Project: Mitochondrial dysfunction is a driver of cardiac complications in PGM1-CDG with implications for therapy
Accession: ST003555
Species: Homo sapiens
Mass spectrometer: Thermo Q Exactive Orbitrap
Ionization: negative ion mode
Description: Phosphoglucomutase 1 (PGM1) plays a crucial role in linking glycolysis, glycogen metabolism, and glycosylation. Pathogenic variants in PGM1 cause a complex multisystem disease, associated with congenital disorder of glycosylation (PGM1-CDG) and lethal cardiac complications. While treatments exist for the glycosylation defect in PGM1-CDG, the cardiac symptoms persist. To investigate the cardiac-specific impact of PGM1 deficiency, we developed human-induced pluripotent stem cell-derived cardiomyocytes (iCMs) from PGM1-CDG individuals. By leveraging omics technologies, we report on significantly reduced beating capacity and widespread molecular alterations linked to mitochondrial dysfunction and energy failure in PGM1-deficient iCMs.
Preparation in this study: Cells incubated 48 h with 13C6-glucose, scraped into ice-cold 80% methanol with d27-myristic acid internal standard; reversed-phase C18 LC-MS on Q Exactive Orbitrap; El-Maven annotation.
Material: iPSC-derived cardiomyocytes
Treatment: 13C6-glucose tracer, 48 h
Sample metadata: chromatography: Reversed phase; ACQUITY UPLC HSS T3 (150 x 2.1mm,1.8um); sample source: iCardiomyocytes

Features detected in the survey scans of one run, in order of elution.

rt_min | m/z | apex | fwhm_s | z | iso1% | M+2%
23.07 | 457.292 | 5.1e5 | 13 | - | - | -
23.07 | 376.135 | 5.0e5 | 11 | - | - | -
23.07 | 372.238 | 4.9e5 | 14 | - | - | -
23.08 | 399.322 | 1.2e7 | 21 | 1 | 22 | 3
23.08 | 73.030 | 1.1e7 | 13 | - | - | -
23.08 | 552.438 | 3.8e6 | 11 | 1 | 31 | 7
23.08 | 422.203 | 2.2e6 | 12 | 1 | 17 | -
23.08 | 511.339 | 2.1e6 | 12 | 1 | 27 | -
23.08 | 157.106 | 1.1e6 | 17 | - | - | -
23.08 | 385.306 | 1.0e6 | 24 | - | - | -
23.08 | 566.418 | 6.0e5 | 14 | 1 | 31 | -
23.08 | 213.126 | 5.6e5 | 12 | - | - | -
23.09 | 130.944 | 1.7e7 | 8 | - | - | -
23.09 | 339.301 | 2.5e6 | 21 | 1 | 21 | -
23.09 | 168.139 | 7.3e5 | 14 | - | - | -
23.09 | 375.278 | 6.9e5 | 22 | - | - | -
23.10 | 371.254 | 8.1e5 | 14 | - | - | -
23.10 | 427.318 | 5.9e5 | 21 | 1 | 32 | -
23.12 | 546.228 | 2.2e6 | 8 | 1 | 28 | -
23.12 | 685.200 | 8.5e5 | 5 | 1 | 37 | -
23.12 | 128.080 | 6.2e5 | 19 | - | - | -
23.13 | 667.190 | 6.9e6 | 6 | 1 | 36 | 9
23.13 | 289.101 | 5.6e6 | 10 | 1 | 16 | 5
23.13 | 433.017 | 3.7e6 | 10 | 1 | 14 | 5
23.13 | 285.181 | 8.4e5 | 32 | - | - | -
23.15 | 240.124 | 2.1e6 | 59 | - | - | -
23.15 | 415.094 | 1.2e6 | 10 | 1 | 21 | -
23.15 | 689.171 | 9.7e5 | 9 | 1 | 36 | -
23.15 | 117.035 | 5.1e5 | 11 | - | - | -
23.17 | 127.076 | 8.1e6 | 20 | - | - | -
23.17 | 165.056 | 5.9e5 | 12 | - | - | -
23.18 | 128.108 | 6.8e6 | 3 | - | - | -
23.19 | 286.129 | 6.1e5 | 12 | - | - | -
23.19 | 335.097 | 5.6e5 | 3 | - | - | -
23.20 | 116.929 | 1.2e7 | 72 | - | - | -
23.22 | 353.280 | 9.1e6 | 21 | 1 | 21 | -
23.22 | 238.145 | 3.5e6 | 22 | 1 | 15 | -
23.22 | 209.106 | 9.7e5 | 17 | - | - | -
23.22 | 220.134 | 6.4e5 | 14 | - | - | -
23.23 | 298.165 | 1.5e6 | 20 | 1 | 17 | -
